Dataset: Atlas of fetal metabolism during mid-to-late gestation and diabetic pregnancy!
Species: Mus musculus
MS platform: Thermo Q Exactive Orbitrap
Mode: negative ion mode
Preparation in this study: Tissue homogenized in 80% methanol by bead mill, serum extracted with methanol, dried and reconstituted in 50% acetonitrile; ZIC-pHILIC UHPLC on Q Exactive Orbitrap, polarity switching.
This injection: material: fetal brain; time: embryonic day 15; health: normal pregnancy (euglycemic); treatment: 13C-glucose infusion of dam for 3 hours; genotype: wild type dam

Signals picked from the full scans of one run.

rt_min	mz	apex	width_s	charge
18.85	276.8530	1.2e6	27	1
18.85	320.8426	9.7e5	27	1
18.85	172.9247	6.1e5	27	-
18.85	358.7986	6.1e5	27	1
18.85	128.9955	3.9e5	249	-
18.85	420.7989	3.8e5	27	1
18.85	282.8870	3.5e5	31	-
18.85	116.9450	3.5e5	17	-
18.85	116.9713	3.2e5	24	1
18.85	116.9913	3.1e5	24	-
18.91	116.9581	3.1e7	14	1
18.91	160.9481	1.2e7	34	1
18.91	198.9042	9.9e6	27	1
18.91	236.8604	8.8e6	27	1
18.91	72.9683	7.7e6	28	-
18.91	154.9142	6.7e6	21	1
18.91	139.9741	2.5e6	31	-
18.91	95.9843	2.3e6	34	-
18.91	336.8167	2.0e6	27	1
18.91	298.8608	1.5e6	27	1
18.91	260.9051	1.3e6	27	1
18.91	292.8270	9.8e5	27	1
18.91	254.8710	7.2e5	24	-
18.91	436.7725	6.5e5	27	1
18.91	74.9664	5.7e5	38	-
18.91	374.7724	4.7e5	27	-
18.91	398.8168	4.1e5	27	1
18.97	116.9250	2.7e5	24	-
19.02	116.9722	3.1e5	31	-
19.20	94.9792	1.7e6	48	-
19.54	166.0530	7.2e5	24	-
19.71	94.9792	1.7e6	60	-
20.01	204.9123	2.9e5	42	-
20.30	94.9916	7.1e5	243	-
20.54	94.9792	1.4e6	14	-
20.59	128.9955	3.1e5	52	-
20.65	94.9792	1.4e6	17	-
21.06	94.9792	1.4e6	42	-
21.35	128.9955	2.9e5	24	-
21.48	94.9916	7.2e5	28	-
21.82	94.9792	1.4e6	45	-
21.93	172.9692	2.7e5	175	-
22.16	250.9471	2.5e5	177	-
22.79	94.9792	2.3e6	30	-
22.85	283.2636	6.8e5	27	1
22.85	94.9916	4.3e5	27	-
22.85	194.9048	3.5e5	20	-
22.85	116.9271	2.8e5	24	-
22.90	172.9567	1.4e6	27	-
22.90	311.1680	2.7e5	20	1
22.96	170.9956	2.9e5	45	1
23.01	94.9792	2.6e6	20	-
23.07	135.9437	5.2e5	17	-
23.72	94.9792	2.5e6	29	-
23.72	135.9437	8.7e5	65	1
23.90	137.9392	3.3e5	122	-
24.50	94.9792	2.2e6	126	-
27.13	94.9792	1.2e6	46	-
